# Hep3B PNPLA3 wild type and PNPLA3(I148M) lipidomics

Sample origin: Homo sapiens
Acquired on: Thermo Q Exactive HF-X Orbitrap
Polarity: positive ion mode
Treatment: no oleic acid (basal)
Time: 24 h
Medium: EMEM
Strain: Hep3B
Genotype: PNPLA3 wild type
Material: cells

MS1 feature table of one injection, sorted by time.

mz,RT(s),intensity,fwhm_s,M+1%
1825.7116,1324,1.7e6,4,99
282.2791,1324,1.2e6,195,-
546.2851,1324,8.8e5,190,42
746.5629,1324,7.7e5,196,-
689.6414,1324,7.5e5,14,-
290.2689,1324,5.9e5,195,-
635.5973,1325,4.7e6,5,44
1799.6978,1325,8.9e5,4,124
371.3677,1325,6.5e5,4,-
703.6259,1326,6.4e6,255,-
964.8908,1326,6.0e6,5,62
929.7929,1326,2.8e6,6,66
707.6055,1326,1.3e6,201,54
549.4876,1326,1.1e6,5,47
916.9257,1326,9.4e5,4,-
901.9003,1326,6.4e5,4,-
917.9423,1326,6.4e5,5,-
663.6302,1327,1.5e6,4,47
1547.4648,1327,6.8e5,4,100
1283.2346,1327,6.7e5,4,71
1295.2349,1328,2.9e6,4,89
523.4721,1328,8.9e5,4,31
1301.1911,1328,6.6e5,4,-
979.8658,1329,2.6e6,6,62
1030.9366,1329,1.4e6,6,72
995.8398,1329,7.3e5,5,70
1024.9275,1329,6.3e5,11,61
850.7852,1329,1.7e6,20,50
876.8007,1329,1.3e6,8,74
540.4472,1329,1.1e6,224,-
969.8993,1329,8.8e5,9,42
903.8208,1329,7.1e5,6,76
848.7696,1329,5.5e5,12,80
822.7544,1329,5.1e5,38,-
953.8505,1330,2.3e6,9,59
1004.9212,1330,1.3e6,8,70
675.6271,1330,7.4e5,6,-
1026.9410,1330,7.2e5,8,-
969.8269,1330,6.3e5,9,55
1090.9735,1332,6.4e5,5,81
